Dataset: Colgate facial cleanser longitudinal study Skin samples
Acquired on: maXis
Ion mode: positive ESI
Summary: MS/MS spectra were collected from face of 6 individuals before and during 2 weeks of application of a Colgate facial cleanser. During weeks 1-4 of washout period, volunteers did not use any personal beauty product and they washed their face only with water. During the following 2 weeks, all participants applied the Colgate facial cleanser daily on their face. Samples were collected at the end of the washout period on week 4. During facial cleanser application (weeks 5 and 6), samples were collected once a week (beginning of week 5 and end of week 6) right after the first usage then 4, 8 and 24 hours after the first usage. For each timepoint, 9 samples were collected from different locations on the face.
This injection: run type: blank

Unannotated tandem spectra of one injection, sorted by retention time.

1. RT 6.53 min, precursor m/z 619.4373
[117.054, 2]
[163.069, 1]
[177.109, 2]
[177.132, 1]
[203.139, 3]
[209.157, 2]
[225.104, 1]
[228.911, 1]
[229.921, 2]
[242.166, 1]
[261.184, 2]
[275.131, 1]
[275.242, 2]
[289.939, 2]
[319.224, 1]
[331.229, 1]
[417.310, 2]
[431.278, 3]
[433.318, 3]
[459.350, 1]
[539.997, 1]
[558.005, 2]
[599.419, 2]
[616.471, 2]
[617.187, 2]
[617.357, 4]
[617.400, 4]
[619.436, 100]

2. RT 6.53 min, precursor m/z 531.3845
[89.061, 5]
[91.056, 3]
[99.082, 4]
[120.091, 3]
[121.103, 4]
[123.037, 3]
[151.074, 3]
[161.139, 3]
[173.135, 3]
[185.137, 4]
[187.117, 3]
[187.149, 4]
[189.163, 4]
[191.181, 3]
[241.193, 3]
[248.171, 3]
[287.140, 3]
[301.213, 3]
[305.206, 4]
[357.262, 3]
[413.267, 3]
[415.282, 3]
[451.319, 4]
[470.327, 3]
[473.325, 3]
[513.326, 3]
[529.347, 12]
[531.385, 100]

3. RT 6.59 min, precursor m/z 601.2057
[99.044, 3]
[103.078, 4]
[113.127, 4]
[177.104, 3]
[178.115, 3]
[209.072, 3]
[233.078, 20]
[237.086, 3]
[251.139, 3]
[261.103, 5]
[277.187, 4]
[311.226, 3]
[317.302, 3]
[345.200, 3]
[369.216, 3]
[381.085, 10]
[382.095, 7]
[385.266, 3]
[413.300, 5]
[440.360, 4]
[457.271, 3]
[479.167, 6]
[543.323, 3]
[598.452, 6]
[599.342, 3]
[599.388, 7]
[599.441, 5]
[601.205, 100]

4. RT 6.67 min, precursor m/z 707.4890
[95.083, 1]
[139.108, 1]
[164.108, 2]
[165.094, 2]
[184.074, 2]
[203.126, 1]
[218.169, 1]
[235.160, 2]
[237.145, 1]
[275.200, 3]
[293.209, 2]
[335.217, 1]
[355.277, 2]
[365.134, 1]
[385.303, 1]
[393.305, 1]
[395.204, 1]
[413.225, 1]
[415.227, 1]
[421.318, 1]
[517.297, 1]
[519.317, 1]
[520.333, 2]
[549.305, 1]
[692.445, 2]
[704.448, 2]
[705.409, 4]
[707.491, 100]

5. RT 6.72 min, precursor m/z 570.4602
[89.058, 10]
[90.065, 7]
[120.087, 7]
[133.087, 18]
[141.087, 10]
[169.093, 10]
[189.163, 7]
[207.136, 7]
[217.104, 10]
[230.201, 7]
[231.164, 12]
[245.140, 8]
[265.151, 8]
[271.263, 7]
[311.259, 11]
[327.196, 7]
[353.218, 8]
[380.259, 9]
[415.285, 10]
[509.317, 8]
[509.415, 8]
[550.380, 7]
[553.425, 39]
[554.442, 23]
[555.446, 8]
[567.411, 8]
[568.333, 11]
[570.455, 100]

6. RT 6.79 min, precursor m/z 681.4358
[107.080, 2]
[133.100, 2]
[165.081, 2]
[184.071, 3]
[185.096, 2]
[197.116, 2]
[209.133, 2]
[222.148, 3]
[227.126, 4]
[228.130, 2]
[229.150, 2]
[230.167, 2]
[293.210, 2]
[325.194, 4]
[356.187, 2]
[362.286, 2]
[367.220, 2]
[441.264, 3]
[445.235, 4]
[493.321, 6]
[587.373, 2]
[662.437, 2]
[663.420, 7]
[678.436, 2]
[678.485, 4]
[679.436, 7]
[679.498, 4]
[681.431, 100]

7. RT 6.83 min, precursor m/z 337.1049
[97.101, 3]
[98.977, 5]
[99.043, 5]
[101.022, 5]
[135.125, 6]
[137.095, 4]
[151.091, 3]
[163.147, 4]
[168.138, 5]
[173.127, 5]
[185.121, 3]
[212.151, 4]
[245.221, 4]
[257.269, 4]
[263.239, 10]
[267.206, 3]
[273.259, 3]
[291.260, 5]
[293.205, 16]
[301.297, 3]
[319.228, 6]
[319.273, 5]
[319.303, 3]
[320.304, 3]
[335.207, 6]
[335.246, 4]
[335.268, 4]
[337.102, 100]

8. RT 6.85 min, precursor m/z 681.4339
[85.036, 2]
[171.100, 1]
[184.076, 7]
[191.100, 2]
[205.161, 1]
[227.134, 2]
[245.145, 2]
[267.166, 1]
[277.172, 2]
[307.191, 2]
[337.115, 1]
[385.226, 2]
[387.284, 2]
[471.337, 2]
[475.323, 2]
[493.342, 3]
[503.305, 1]
[523.390, 2]
[640.477, 2]
[663.444, 2]
[664.407, 1]
[665.434, 1]
[665.475, 1]
[677.486, 2]
[678.480, 8]
[679.435, 9]
[679.475, 6]
[681.434, 100]

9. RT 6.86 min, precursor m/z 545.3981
[83.050, 4]
[95.045, 4]
[95.083, 4]
[107.087, 4]
[109.101, 5]
[143.069, 3]
[149.061, 3]
[171.098, 3]
[211.150, 4]
[223.111, 4]
[227.131, 7]
[231.173, 5]
[245.104, 5]
[245.135, 6]
[265.112, 4]
[321.180, 3]
[339.296, 4]
[355.251, 8]
[359.221, 4]
[381.238, 5]
[399.239, 12]
[412.323, 3]
[504.931, 3]
[507.367, 5]
[526.346, 4]
[527.377, 4]
[543.351, 7]
[545.399, 100]

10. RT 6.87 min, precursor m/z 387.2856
[109.104, 6]
[139.075, 7]
[152.123, 7]
[163.006, 7]
[183.037, 8]
[184.071, 9]
[189.111, 7]
[192.032, 2]
[201.163, 6]
[256.224, 7]
[290.172, 6]
[323.288, 6]
[327.197, 7]
[368.304, 7]
[369.268, 4]
[385.264, 6]
[385.282, 6]
[385.315, 4]
[385.386, 6]
[387.286, 100]

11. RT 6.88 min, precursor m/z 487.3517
[109.105, 12]
[124.089, 5]
[151.119, 6]
[156.114, 5]
[165.092, 5]
[183.123, 5]
[189.091, 5]
[215.182, 5]
[217.173, 7]
[219.181, 5]
[237.109, 5]
[247.110, 5]
[265.186, 6]
[275.208, 5]
[297.157, 7]
[301.211, 6]
[312.151, 9]
[327.234, 5]
[351.328, 5]
[371.292, 5]
[389.257, 5]
[439.292, 6]
[468.324, 5]
[469.350, 6]
[484.333, 8]
[485.322, 25]
[485.363, 8]
[487.356, 100]

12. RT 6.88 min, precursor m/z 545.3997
[95.084, 4]
[143.069, 5]
[147.041, 6]
[150.061, 4]
[175.113, 5]
[185.082, 4]
[187.149, 4]
[189.164, 4]
[213.111, 6]
[217.123, 8]
[227.126, 7]
[252.138, 4]
[259.161, 4]
[313.245, 4]
[319.219, 4]
[321.258, 4]
[330.216, 4]
[334.214, 4]
[391.194, 4]
[399.231, 4]
[412.338, 4]
[467.356, 6]
[511.365, 4]
[525.354, 5]
[527.380, 4]
[543.334, 12]
[543.393, 9]
[545.400, 100]

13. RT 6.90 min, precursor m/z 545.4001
[108.088, 4]
[119.085, 4]
[133.106, 4]
[139.105, 4]
[167.101, 5]
[173.101, 4]
[191.103, 5]
[197.128, 4]
[205.139, 4]
[215.172, 5]
[216.152, 5]
[223.148, 3]
[231.136, 5]
[245.155, 7]
[247.162, 4]
[301.174, 4]
[320.225, 4]
[346.276, 4]
[371.246, 5]
[401.218, 4]
[423.315, 4]
[465.334, 3]
[507.403, 4]
[527.363, 4]
[542.344, 7]
[543.332, 6]
[543.417, 5]
[545.397, 100]

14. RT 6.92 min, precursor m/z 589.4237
[97.097, 6]
[101.067, 6]
[165.095, 5]
[167.104, 6]
[171.107, 6]
[191.143, 7]
[195.137, 5]
[227.123, 7]
[233.188, 6]
[239.178, 6]
[249.106, 6]
[273.155, 6]
[278.120, 6]
[337.232, 5]
[370.280, 6]
[375.256, 8]
[381.316, 8]
[383.292, 6]
[397.250, 6]
[435.368, 5]
[441.315, 7]
[447.266, 9]
[500.346, 6]
[551.342, 5]
[554.436, 7]
[569.347, 5]
[587.400, 54]
[589.424, 100]

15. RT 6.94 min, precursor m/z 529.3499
[159.081, 15]
[159.117, 13]
[189.159, 19]
[191.181, 18]
[201.159, 15]
[214.165, 14]
[219.138, 14]
[221.151, 16]
[253.208, 13]
[255.226, 19]
[259.154, 16]
[303.200, 13]
[311.259, 13]
[325.206, 18]
[339.292, 13]
[341.154, 14]
[390.754, 19]
[407.324, 14]
[409.306, 15]
[413.264, 16]
[452.317, 13]
[471.310, 15]
[475.378, 13]
[511.340, 13]
[526.427, 16]
[527.334, 22]
[527.371, 25]
[529.347, 100]

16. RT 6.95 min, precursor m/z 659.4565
[111.043, 25]
[115.045, 26]
[137.134, 42]
[147.121, 25]
[149.093, 28]
[167.109, 100]
[169.121, 32]
[193.129, 28]
[195.100, 32]
[201.162, 25]
[227.124, 35]
[245.138, 27]
[261.181, 32]
[283.175, 29]
[363.214, 28]
[387.231, 48]
[425.348, 35]
[435.319, 35]
[436.333, 45]
[452.314, 39]
[453.346, 29]
[469.330, 36]
[470.343, 35]
[473.373, 78]
[623.440, 37]
[641.441, 31]
[657.436, 100]
[659.450, 63]

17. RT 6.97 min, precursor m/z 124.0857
[123.079, 18]
[123.112, 11]
[123.229, 4]
[124.086, 100]

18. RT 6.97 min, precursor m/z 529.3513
[151.077, 13]
[156.094, 12]
[165.126, 19]
[175.117, 16]
[189.160, 23]
[205.195, 15]
[207.095, 11]
[209.119, 15]
[211.130, 16]
[213.108, 14]
[245.140, 13]
[249.239, 12]
[272.226, 13]
[275.162, 12]
[285.163, 12]
[289.179, 17]
[289.215, 13]
[306.205, 13]
[328.194, 11]
[387.251, 11]
[433.336, 14]
[451.314, 33]
[471.394, 13]
[493.348, 15]
[509.376, 30]
[511.380, 13]
[527.351, 30]
[529.354, 100]

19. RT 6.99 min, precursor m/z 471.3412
[97.028, 6]
[109.100, 7]
[111.084, 5]
[113.059, 7]
[119.082, 5]
[151.146, 7]
[165.077, 5]
[167.106, 7]
[167.142, 5]
[174.129, 6]
[187.152, 7]
[199.132, 4]
[205.154, 5]
[215.180, 7]
[238.186, 5]
[259.163, 5]
[263.181, 6]
[327.283, 6]
[333.189, 5]
[368.180, 6]
[409.315, 4]
[413.339, 5]
[423.276, 7]
[453.333, 15]
[454.322, 6]
[455.355, 10]
[469.334, 14]
[471.342, 100]

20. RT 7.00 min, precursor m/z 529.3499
[91.050, 20]
[107.087, 21]
[141.096, 19]
[147.114, 21]
[175.105, 22]
[177.129, 43]
[184.095, 20]
[187.149, 34]
[191.180, 19]
[203.175, 52]
[219.134, 19]
[245.149, 22]
[263.047, 30]
[275.158, 20]
[283.268, 38]
[303.158, 24]
[319.221, 24]
[321.192, 19]
[375.172, 44]
[387.251, 23]
[407.333, 21]
[414.270, 31]
[451.330, 22]
[461.307, 19]
[467.349, 24]
[526.431, 23]
[527.339, 42]
[529.347, 100]

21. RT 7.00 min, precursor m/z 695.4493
[123.080, 8]
[133.100, 8]
[184.072, 100]
[189.107, 14]
[195.138, 11]
[204.180, 8]
[209.124, 8]
[227.128, 23]
[237.218, 7]
[245.163, 10]
[247.163, 8]
[291.203, 12]
[335.217, 10]
[365.188, 10]
[365.306, 8]
[367.167, 8]
[395.242, 7]
[433.315, 7]
[446.332, 7]
[451.316, 7]
[493.329, 9]
[507.322, 9]
[676.435, 9]
[677.434, 18]
[679.439, 12]
[692.484, 7]
[693.441, 53]
[695.454, 65]

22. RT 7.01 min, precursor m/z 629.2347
[151.154, 6]
[167.106, 5]
[171.120, 7]
[173.134, 7]
[205.135, 5]
[213.164, 5]
[227.173, 5]
[233.115, 10]
[257.219, 5]
[261.105, 15]
[385.292, 5]
[409.128, 17]
[410.129, 8]
[428.268, 5]
[438.341, 5]
[440.327, 6]
[441.332, 5]
[465.300, 6]
[468.408, 5]
[489.257, 5]
[521.309, 6]
[609.420, 8]
[611.429, 7]
[626.365, 5]
[626.438, 5]
[627.390, 17]
[627.421, 14]
[629.237, 100]

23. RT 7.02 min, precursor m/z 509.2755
[95.082, 16]
[97.065, 17]
[125.055, 16]
[125.134, 16]
[135.081, 17]
[137.059, 16]
[161.126, 26]
[167.117, 17]
[175.073, 18]
[179.150, 16]
[185.143, 16]
[191.111, 16]
[208.096, 18]
[209.117, 18]
[227.161, 15]
[229.148, 23]
[249.143, 20]
[260.202, 16]
[306.143, 15]
[339.049, 15]
[454.299, 20]
[455.347, 23]
[473.240, 15]
[491.392, 16]
[493.356, 25]
[494.344, 21]
[507.336, 38]
[509.277, 100]

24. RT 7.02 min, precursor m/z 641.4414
[85.065, 29]
[125.094, 21]
[173.137, 28]
[181.107, 20]
[183.105, 24]
[213.117, 24]
[219.210, 29]
[225.114, 26]
[229.018, 21]
[251.178, 34]
[322.222, 25]
[345.239, 23]
[397.279, 23]
[424.330, 30]
[435.330, 21]
[436.329, 31]
[450.305, 24]
[451.314, 35]
[451.350, 25]
[452.333, 35]
[453.333, 29]
[454.338, 39]
[623.414, 33]
[624.446, 35]
[625.443, 43]
[638.439, 33]
[639.445, 100]
[641.447, 61]

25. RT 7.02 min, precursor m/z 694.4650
[95.047, 37]
[127.076, 54]
[171.115, 48]
[175.151, 34]
[184.070, 100]
[200.169, 31]
[227.133, 58]
[293.221, 31]
[295.228, 33]
[350.204, 46]
[364.212, 31]
[365.246, 53]
[378.281, 31]
[381.234, 32]
[387.235, 42]
[415.236, 48]
[415.309, 32]
[422.364, 34]
[437.344, 60]
[470.342, 35]
[579.373, 31]
[583.317, 31]
[660.429, 37]
[676.434, 36]
[691.444, 96]
[691.500, 44]
[691.676, 35]
[692.462, 83]

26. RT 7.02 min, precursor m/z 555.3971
[119.086, 25]
[121.100, 20]
[148.123, 25]
[153.091, 18]
[165.116, 19]
[167.107, 14]
[171.121, 25]
[172.057, 14]
[209.106, 14]
[213.119, 16]
[249.073, 14]
[253.206, 16]
[269.171, 16]
[269.207, 15]
[294.144, 16]
[333.167, 15]
[357.199, 16]
[369.231, 15]
[373.211, 18]
[377.257, 15]
[397.314, 20]
[437.272, 15]
[453.301, 19]
[455.364, 34]
[537.397, 19]
[553.323, 18]
[553.383, 22]
[555.395, 100]

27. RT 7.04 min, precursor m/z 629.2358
[107.081, 5]
[127.067, 5]
[147.113, 7]
[159.116, 9]
[175.145, 6]
[183.105, 5]
[193.080, 5]
[195.101, 8]
[198.101, 5]
[222.158, 5]
[235.091, 6]
[239.194, 5]
[255.217, 6]
[261.110, 11]
[262.114, 8]
[263.114, 6]
[269.136, 6]
[285.181, 6]
[313.212, 5]
[409.120, 15]
[410.132, 7]
[435.329, 5]
[487.304, 6]
[507.190, 6]
[609.398, 6]
[627.403, 8]
[627.431, 14]
[629.234, 100]

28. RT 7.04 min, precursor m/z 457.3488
[85.096, 13]
[95.086, 14]
[109.099, 24]
[145.090, 12]
[160.118, 16]
[163.106, 12]
[165.128, 14]
[170.110, 12]
[183.093, 12]
[197.137, 21]
[212.158, 12]
[225.169, 12]
[249.143, 14]
[289.213, 12]
[295.289, 12]
[303.208, 14]
[315.232, 12]
[341.223, 11]
[369.310, 14]
[383.335, 12]
[396.265, 11]
[408.342, 14]
[429.350, 15]
[438.259, 13]
[440.320, 18]
[441.377, 18]
[455.352, 11]
[457.355, 100]

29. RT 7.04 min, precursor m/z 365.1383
[123.113, 4]
[151.116, 4]
[165.133, 5]
[181.090, 5]
[189.166, 6]
[209.158, 4]
[237.183, 9]
[238.190, 5]
[241.256, 2]
[261.043, 5]
[277.286, 6]
[305.256, 4]
[319.145, 7]
[319.265, 3]
[321.246, 4]
[363.246, 4]
[365.136, 100]

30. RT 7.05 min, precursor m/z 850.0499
[117.071, 7]
[175.115, 6]
[187.114, 6]
[189.112, 8]
[193.081, 7]
[197.082, 7]
[203.135, 6]
[209.117, 8]
[233.188, 9]
[267.160, 6]
[293.208, 9]
[319.925, 7]
[446.269, 6]
[468.234, 7]
[488.981, 7]
[517.341, 7]
[581.348, 7]
[635.965, 8]
[637.427, 8]
[675.967, 9]
[805.535, 10]
[808.000, 100]
[808.997, 29]
[831.522, 7]
[846.520, 7]
[846.573, 7]
[847.510, 19]
[850.051, 37]

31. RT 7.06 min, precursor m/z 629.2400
[137.125, 10]
[147.116, 7]
[173.130, 9]
[239.142, 7]
[240.140, 6]
[262.137, 5]
[287.088, 8]
[291.160, 7]
[317.173, 7]
[319.201, 5]
[359.249, 7]
[385.157, 8]
[391.251, 6]
[409.128, 18]
[410.148, 7]
[424.330, 6]
[435.316, 8]
[438.311, 6]
[439.320, 7]
[439.357, 7]
[453.163, 6]
[469.336, 11]
[507.203, 9]
[609.441, 7]
[626.456, 6]
[627.403, 10]
[627.421, 11]
[629.236, 100]

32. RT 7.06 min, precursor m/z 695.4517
[125.095, 16]
[156.981, 16]
[161.137, 11]
[167.111, 12]
[171.102, 16]
[184.070, 10]
[201.152, 12]
[227.128, 54]
[237.165, 10]
[247.149, 11]
[263.239, 10]
[291.157, 14]
[297.272, 12]
[385.240, 20]
[397.223, 12]
[415.234, 40]
[423.243, 11]
[507.376, 31]
[508.367, 14]
[509.357, 16]
[659.482, 12]
[663.441, 12]
[677.472, 22]
[678.451, 18]
[679.441, 23]
[692.474, 15]
[693.447, 56]
[695.450, 100]

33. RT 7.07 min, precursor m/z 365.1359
[111.117, 9]
[144.089, 5]
[151.095, 6]
[163.109, 10]
[166.133, 8]
[194.084, 6]
[228.120, 11]
[231.146, 8]
[237.186, 7]
[240.137, 12]
[251.036, 9]
[255.203, 5]
[259.243, 12]
[269.178, 7]
[273.045, 7]
[301.187, 8]
[304.235, 7]
[305.253, 19]
[307.219, 7]
[322.152, 11]
[347.334, 4]
[348.302, 9]
[349.188, 9]
[349.230, 10]
[363.177, 9]
[363.213, 10]
[363.278, 6]
[365.137, 100]

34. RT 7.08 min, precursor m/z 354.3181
[97.060, 15]
[97.099, 15]
[99.059, 18]
[110.065, 13]
[116.033, 16]
[131.087, 14]
[149.092, 16]
[151.151, 16]
[161.123, 14]
[195.175, 17]
[222.051, 14]
[225.228, 19]
[227.145, 20]
[227.191, 14]
[236.196, 16]
[293.248, 15]
[307.304, 13]
[312.296, 14]
[313.287, 32]
[314.317, 15]
[315.298, 15]
[328.189, 14]
[331.310, 36]
[332.323, 13]
[335.294, 21]
[350.126, 19]
[352.222, 21]
[354.314, 100]

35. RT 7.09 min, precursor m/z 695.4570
[95.046, 20]
[157.087, 24]
[161.134, 26]
[182.122, 20]
[189.106, 33]
[223.101, 21]
[227.126, 100]
[228.134, 29]
[235.123, 22]
[239.129, 29]
[243.123, 30]
[245.140, 29]
[261.196, 25]
[323.096, 20]
[347.247, 25]
[399.227, 36]
[401.219, 25]
[412.237, 31]
[415.237, 56]
[451.326, 27]
[507.372, 38]
[510.343, 22]
[659.457, 28]
[667.434, 26]
[675.425, 35]
[677.445, 49]
[692.483, 57]
[693.433, 94]

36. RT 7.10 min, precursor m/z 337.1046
[121.966, 2]
[128.111, 7]
[191.135, 6]
[230.158, 6]
[237.160, 4]
[267.115, 5]
[279.104, 4]
[279.257, 4]
[291.192, 4]
[319.200, 5]
[335.217, 3]
[335.255, 11]
[335.297, 2]
[337.102, 100]

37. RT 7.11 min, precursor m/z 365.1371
[107.083, 9]
[115.077, 10]
[145.078, 9]
[147.116, 13]
[157.079, 7]
[173.127, 9]
[193.127, 11]
[202.163, 7]
[225.145, 6]
[227.133, 6]
[247.164, 4]
[253.140, 10]
[259.248, 9]
[260.242, 5]
[291.082, 4]
[305.242, 7]
[307.300, 11]
[309.161, 7]
[323.114, 12]
[343.225, 4]
[347.340, 7]
[349.294, 2]
[363.193, 7]
[363.255, 11]
[363.292, 8]
[365.137, 100]

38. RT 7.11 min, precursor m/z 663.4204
[97.099, 11]
[135.115, 19]
[151.110, 10]
[189.109, 9]
[200.117, 9]
[205.121, 15]
[229.142, 14]
[239.175, 12]
[246.149, 10]
[266.198, 9]
[279.150, 10]
[333.243, 13]
[337.099, 12]
[363.208, 9]
[365.170, 10]
[365.229, 11]
[385.276, 12]
[400.244, 16]
[455.349, 10]
[491.304, 10]
[492.353, 9]
[549.371, 10]
[645.420, 9]
[649.405, 10]
[660.414, 23]
[661.420, 29]
[661.469, 11]
[663.421, 100]

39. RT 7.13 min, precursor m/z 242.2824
[136.123, 8]
[178.121, 5]
[225.077, 4]
[242.282, 100]

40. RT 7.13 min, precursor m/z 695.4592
[95.050, 22]
[109.059, 20]
[173.139, 29]
[205.195, 20]
[227.128, 100]
[228.130, 52]
[293.200, 26]
[362.217, 21]
[365.145, 23]
[397.220, 42]
[415.226, 71]
[416.240, 36]
[451.270, 21]
[487.327, 20]
[507.364, 60]
[509.337, 24]
[579.343, 21]
[651.414, 32]
[652.333, 22]
[659.416, 23]
[677.461, 23]
[679.461, 24]
[692.439, 45]
[692.483, 48]
[693.412, 67]
[693.449, 57]
[693.491, 54]
[695.451, 70]

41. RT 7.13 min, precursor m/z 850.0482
[167.106, 7]
[184.075, 10]
[193.118, 7]
[195.172, 6]
[203.127, 7]
[215.143, 6]
[217.201, 7]
[219.140, 8]
[235.128, 7]
[250.149, 8]
[258.907, 6]
[263.237, 6]
[336.182, 8]
[397.283, 11]
[413.281, 6]
[451.311, 6]
[505.336, 7]
[508.195, 6]
[563.971, 10]
[592.431, 7]
[607.356, 8]
[675.966, 12]
[807.999, 100]
[808.996, 8]
[846.518, 8]
[847.468, 9]
[847.540, 12]
[850.051, 61]

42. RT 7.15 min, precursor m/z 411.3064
[107.088, 8]
[123.038, 5]
[123.120, 5]
[125.059, 8]
[157.107, 8]
[161.064, 9]
[161.098, 8]
[163.084, 8]
[172.967, 6]
[174.061, 7]
[193.157, 13]
[201.144, 7]
[203.135, 7]
[211.123, 5]
[239.166, 6]
[253.191, 5]
[261.224, 7]
[263.162, 11]
[277.200, 8]
[281.229, 5]
[293.284, 5]
[302.215, 6]
[313.290, 6]
[395.196, 7]
[395.367, 8]
[396.328, 6]
[409.180, 6]
[411.306, 100]

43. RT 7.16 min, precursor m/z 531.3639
[97.061, 9]
[139.110, 10]
[157.044, 10]
[163.145, 11]
[176.080, 11]
[185.118, 9]
[187.078, 9]
[189.133, 10]
[189.169, 12]
[191.106, 12]
[202.094, 12]
[209.156, 12]
[216.146, 10]
[232.136, 10]
[233.116, 14]
[235.131, 25]
[237.101, 11]
[253.104, 9]
[259.173, 11]
[267.156, 9]
[272.239, 11]
[277.215, 13]
[291.118, 11]
[335.340, 9]
[341.246, 11]
[397.277, 13]
[529.343, 59]
[531.365, 100]

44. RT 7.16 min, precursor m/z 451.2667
[111.075, 15]
[135.113, 17]
[159.112, 25]
[163.111, 13]
[195.115, 14]
[206.080, 13]
[213.124, 11]
[229.144, 14]
[231.215, 15]
[239.153, 16]
[245.139, 17]
[254.156, 15]
[271.229, 15]
[275.202, 13]
[279.234, 13]
[293.287, 11]
[296.154, 13]
[325.287, 14]
[339.262, 22]
[357.241, 11]
[392.301, 17]
[404.244, 14]
[405.307, 12]
[425.310, 12]
[433.306, 12]
[433.337, 13]
[449.330, 63]
[451.270, 100]

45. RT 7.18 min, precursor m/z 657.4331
[111.080, 34]
[149.097, 42]
[151.110, 47]
[157.103, 27]
[187.148, 44]
[205.119, 33]
[211.174, 34]
[217.197, 28]
[220.148, 34]
[237.116, 26]
[247.178, 26]
[267.170, 27]
[269.137, 45]
[347.179, 38]
[355.288, 28]
[389.270, 29]
[433.314, 45]
[434.315, 39]
[451.329, 37]
[452.327, 29]
[457.304, 26]
[467.313, 48]
[469.327, 100]
[487.340, 34]
[638.449, 27]
[639.431, 29]
[641.431, 36]
[655.441, 97]

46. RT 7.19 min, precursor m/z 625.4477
[131.090, 16]
[173.132, 11]
[221.127, 9]
[227.923, 9]
[261.187, 11]
[265.189, 12]
[273.141, 10]
[281.190, 9]
[293.215, 13]
[309.212, 9]
[354.961, 9]
[393.307, 15]
[395.330, 10]
[402.342, 9]
[409.350, 10]
[419.327, 45]
[421.356, 9]
[437.341, 100]
[438.344, 54]
[451.316, 11]
[581.417, 8]
[605.419, 12]
[608.433, 11]
[609.392, 14]
[622.034, 40]
[623.048, 13]
[623.423, 40]
[625.452, 54]

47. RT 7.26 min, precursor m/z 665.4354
[108.087, 11]
[123.046, 9]
[137.099, 11]
[151.144, 10]
[167.109, 12]
[173.096, 9]
[189.112, 12]
[195.105, 14]
[195.203, 8]
[227.131, 8]
[229.204, 9]
[241.089, 8]
[247.138, 10]
[249.130, 9]
[273.125, 9]
[337.096, 14]
[365.135, 13]
[450.306, 9]
[459.346, 9]
[477.346, 13]
[495.305, 8]
[533.345, 8]
[613.321, 8]
[647.417, 8]
[649.484, 13]
[662.451, 9]
[663.434, 43]
[665.438, 100]

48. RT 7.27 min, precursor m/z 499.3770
[109.094, 4]
[128.071, 4]
[141.056, 4]
[143.065, 5]
[167.100, 4]
[171.112, 5]
[173.086, 6]
[183.113, 5]
[193.121, 5]
[207.132, 5]
[209.114, 4]
[227.134, 4]
[243.131, 4]
[257.143, 5]
[258.194, 4]
[262.063, 6]
[268.187, 7]
[275.200, 4]
[279.232, 4]
[283.181, 5]
[314.269, 4]
[355.284, 5]
[415.301, 7]
[459.365, 6]
[496.339, 8]
[497.279, 4]
[497.359, 39]
[499.377, 100]

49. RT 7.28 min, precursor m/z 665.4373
[119.086, 9]
[127.111, 9]
[183.099, 9]
[215.139, 13]
[227.122, 15]
[229.151, 10]
[252.176, 9]
[259.168, 9]
[267.129, 9]
[270.145, 9]
[274.223, 8]
[277.222, 13]
[278.224, 12]
[323.156, 9]
[325.312, 9]
[335.172, 9]
[339.226, 10]
[351.293, 9]
[378.227, 10]
[416.238, 11]
[417.321, 10]
[438.359, 11]
[645.461, 14]
[647.407, 13]
[663.401, 28]
[663.434, 39]
[663.496, 17]
[665.443, 100]

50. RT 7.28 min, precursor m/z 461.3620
[97.065, 60]
[123.119, 58]
[126.059, 48]
[137.093, 41]
[143.071, 50]
[162.140, 45]
[169.099, 40]
[187.149, 43]
[191.182, 43]
[225.054, 47]
[231.175, 38]
[249.142, 48]
[275.277, 45]
[293.141, 40]
[295.203, 43]
[299.066, 43]
[301.253, 59]
[303.076, 39]
[307.305, 50]
[341.280, 46]
[424.365, 55]
[425.344, 85]
[426.337, 47]
[441.364, 100]
[442.370, 41]
[443.360, 48]
[459.309, 38]
[459.340, 73]

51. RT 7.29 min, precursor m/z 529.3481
[105.069, 7]
[123.078, 7]
[181.128, 8]
[201.163, 25]
[214.122, 9]
[216.150, 7]
[233.080, 8]
[261.183, 12]
[283.263, 12]
[289.090, 7]
[290.224, 8]
[319.224, 33]
[321.286, 10]
[329.199, 9]
[331.189, 7]
[342.233, 6]
[369.225, 7]
[374.212, 7]
[411.327, 11]
[434.289, 7]
[487.371, 7]
[493.337, 7]
[493.368, 8]
[511.375, 7]
[511.418, 6]
[527.294, 8]
[527.336, 22]
[529.353, 100]
